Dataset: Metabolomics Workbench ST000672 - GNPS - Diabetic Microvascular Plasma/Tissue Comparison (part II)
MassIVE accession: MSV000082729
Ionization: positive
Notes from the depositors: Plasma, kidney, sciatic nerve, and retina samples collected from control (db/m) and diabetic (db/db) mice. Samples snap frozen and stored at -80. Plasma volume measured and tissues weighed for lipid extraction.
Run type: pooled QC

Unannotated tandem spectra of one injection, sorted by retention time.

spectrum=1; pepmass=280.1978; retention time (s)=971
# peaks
[88.1133, 13]
[89.1166, 6]
[98.9760, 100]
[99.9791, 26]
[113.0599, 5]
[149.0225, 37]
[150.0273, 41]
[154.0639, 6]
[158.9968, 29]
[159.0324, 44]
[159.9083, 7]
[159.9996, 29]
[160.0356, 42]
[160.9904, 4]
[196.1089, 5]
[201.0447, 11]
[202.0494, 28]
[206.0866, 5]
[219.0543, 7]
[219.0920, 6]
[219.9676, 9]
[220.0585, 20]
[220.0941, 15]
[221.1284, 5]
[238.1548, 17]
[245.1441, 5]
[252.1712, 6]
[263.1500, 5]

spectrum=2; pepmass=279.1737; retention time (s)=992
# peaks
[54.9881, 3]
[88.1133, 8]
[98.9764, 100]
[121.0290, 2]
[149.0239, 39]
[158.0141, 2]
[158.9971, 45]
[159.0332, 57]
[173.0509, 2]
[177.0437, 2]
[201.0465, 20]
[205.0856, 4]
[219.0176, 3]
[219.0544, 20]
[219.0909, 16]

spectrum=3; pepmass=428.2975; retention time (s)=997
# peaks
[60.0826, 3]
[88.1137, 69]
[100.1116, 4]
[102.1289, 100]
[116.1427, 1]
[184.0731, 3]
[186.1175, 1]
[238.9737, 3]
[247.8976, 2]
[271.1535, 12]
[299.1520, 6]
[307.9073, 5]
[323.9576, 2]
[324.0242, 3]
[343.1404, 4]
[345.9891, 8]
[367.9493, 4]
[368.0223, 5]
[411.2715, 2]
[428.3017, 74]

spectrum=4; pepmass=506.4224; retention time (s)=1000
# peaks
[88.1135, 36]
[102.1290, 7]
[116.1444, 100]
[471.2346, 1]
[506.4214, 70]

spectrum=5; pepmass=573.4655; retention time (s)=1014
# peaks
[59.0632, 18]
[88.1170, 3]
[415.2796, 5]
[453.1859, 8]
[453.2064, 1]
[513.1964, 3]
[513.2331, 4]
[513.2922, 1]
[573.4643, 100]

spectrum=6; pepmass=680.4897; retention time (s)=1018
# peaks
[383.1451, 2]
[439.2071, 5]
[495.2678, 22]
[551.3304, 23]
[607.3918, 33]
[663.4557, 100]

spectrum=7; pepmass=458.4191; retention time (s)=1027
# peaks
[59.0608, 4]
[88.1139, 100]
[102.1294, 14]
[132.1387, 26]
[173.0497, 5]
[286.1707, 4]
[315.1861, 10]
[338.2101, 2]
[371.2315, 9]
[397.2891, 7]
[398.1687, 9]
[398.2659, 7]
[398.2986, 77]
[423.3864, 7]
[441.2887, 12]
[441.3094, 12]
[458.4204, 70]

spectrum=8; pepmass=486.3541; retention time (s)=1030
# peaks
[59.0652, 3]
[88.1132, 30]
[102.1305, 2]
[217.9725, 2]
[260.0176, 1]
[269.1060, 3]
[357.1559, 1]
[381.9712, 1]
[399.2483, 3]
[425.9461, 2]
[469.4373, 1]
[486.3584, 100]

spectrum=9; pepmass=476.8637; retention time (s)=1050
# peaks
[88.1129, 100]

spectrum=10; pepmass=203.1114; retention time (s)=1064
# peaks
[71.9562, 2]
[82.9990, 100]
[83.0242, 1]
[84.0068, 1]
[84.9967, 1]
[98.9759, 1]
[101.0093, 70]
[101.9504, 9]
[102.0938, 3]
[102.1258, 11]
[102.9538, 1]
[111.0045, 2]
[117.9768, 1]
[119.0224, 2]
[120.9401, 3]
[120.9635, 3]
[125.0273, 3]
[142.9761, 8]
[143.0193, 10]
[143.0343, 6]
[143.0554, 81]
[161.0652, 6]
[161.0742, 2]
[161.9686, 4]
[162.0075, 6]
[167.9759, 2]
[186.1167, 1]
[203.1134, 40]

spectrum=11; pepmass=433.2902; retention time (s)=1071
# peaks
[88.1138, 76]
[263.0515, 44]
[345.0496, 100]
[372.9747, 52]

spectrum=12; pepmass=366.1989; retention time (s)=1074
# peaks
[84.0834, 1]
[88.1128, 29]
[139.0134, 2]
[164.9207, 1]
[181.0643, 3]
[201.0487, 11]
[223.1091, 2]
[226.8691, 1]
[254.9056, 2]
[264.1721, 1]
[265.1410, 1]
[265.9575, 1]
[279.0942, 100]
[279.1875, 1]
[286.8915, 5]
[287.9528, 1]
[296.9170, 6]
[305.9292, 1]
[305.9635, 2]
[314.9182, 1]
[314.9408, 3]
[331.9554, 6]
[348.9836, 5]
[349.1774, 2]
[366.2029, 42]

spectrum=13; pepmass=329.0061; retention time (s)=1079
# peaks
[59.0614, 2]
[80.9749, 7]
[88.1102, 3]
[88.1171, 3]
[98.9854, 100]
[100.1159, 4]
[102.1299, 2]
[154.0730, 2]
[165.0390, 1]
[166.8667, 2]
[174.9922, 43]
[176.9886, 19]
[183.0705, 2]
[187.1240, 2]
[242.1347, 2]
[245.1496, 2]
[250.9995, 23]
[251.9820, 2]
[252.9985, 41]
[256.9702, 4]
[268.9338, 2]
[270.1387, 10]
[274.9573, 2]
[310.9567, 3]
[312.1568, 1]
[312.1792, 3]
[312.2939, 3]
[329.0052, 89]

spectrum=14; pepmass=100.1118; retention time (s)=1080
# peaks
[53.0032, 2]
[53.0440, 3]
[55.0572, 100]
[83.0877, 79]
[100.1146, 80]

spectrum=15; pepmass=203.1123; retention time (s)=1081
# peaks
[82.9992, 100]
[101.0101, 72]
[143.0189, 23]
[143.0572, 98]
[161.0680, 9]
[161.9685, 5]
[186.0356, 7]
[203.1130, 41]

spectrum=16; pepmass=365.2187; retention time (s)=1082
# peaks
[59.0835, 3]
[138.9550, 20]
[142.9666, 20]
[154.9097, 17]
[156.9679, 71]
[172.9329, 14]
[172.9738, 15]
[175.9188, 20]
[184.9888, 14]
[198.9811, 5]
[199.0117, 100]
[200.9360, 10]
[201.0030, 5]
[214.9542, 15]
[216.9516, 15]
[217.0275, 76]
[243.0269, 27]
[244.9544, 9]
[244.9802, 68]
[260.9369, 17]
[261.0041, 55]
[282.1501, 12]
[305.0330, 66]
[321.2352, 6]
[323.1746, 25]
[348.1696, 6]

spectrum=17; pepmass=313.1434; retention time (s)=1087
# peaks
[59.0668, 2]
[65.0415, 4]
[85.0355, 1]
[88.1163, 5]
[91.0553, 94]
[101.1069, 2]
[121.0297, 8]
[136.9650, 1]
[149.0235, 100]
[183.0983, 4]
[184.1151, 2]
[192.8768, 1]
[196.1435, 2]
[205.0848, 30]
[205.1148, 1]
[212.1334, 9]
[216.8636, 2]
[221.1129, 1]
[234.8937, 3]
[234.9263, 3]
[239.0673, 11]
[252.9847, 2]
[271.9449, 9]
[294.8726, 2]
[295.1902, 2]
[296.1809, 1]

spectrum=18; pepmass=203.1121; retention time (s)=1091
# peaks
[60.0448, 2]
[82.9979, 100]
[101.0092, 75]
[101.9501, 5]
[111.0063, 4]
[111.0554, 4]
[119.0176, 5]
[125.0249, 9]
[125.0488, 4]
[131.0666, 4]
[143.0194, 36]
[143.0575, 96]
[161.0632, 9]
[161.9685, 5]
[162.0080, 2]
[168.1119, 9]
[170.1129, 6]
[203.1124, 17]

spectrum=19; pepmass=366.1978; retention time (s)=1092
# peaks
[84.0782, 1]
[88.1126, 36]
[101.0642, 2]
[155.9857, 2]
[157.9654, 1]
[181.0616, 4]
[200.0146, 3]
[200.0216, 2]
[201.0468, 11]
[201.9796, 1]
[204.9370, 1]
[218.0422, 2]
[223.1055, 3]
[244.0034, 5]
[245.9805, 7]
[264.9533, 4]
[265.1590, 1]
[279.0923, 100]
[280.9776, 3]
[282.1855, 1]
[306.1485, 1]
[306.1707, 4]
[314.9184, 5]
[324.1393, 2]
[324.1965, 2]
[349.2618, 7]
[366.1990, 41]

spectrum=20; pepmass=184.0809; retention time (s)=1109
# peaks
[82.9995, 100]
[84.0791, 13]
[84.0894, 2]
[88.1149, 3]
[96.0775, 3]
[100.0579, 6]
[101.0093, 35]
[101.1068, 18]
[124.0239, 58]
[125.1049, 8]
[127.0788, 5]
[127.0916, 2]
[142.0584, 7]
[143.0545, 35]
[143.0813, 7]
[167.0882, 6]
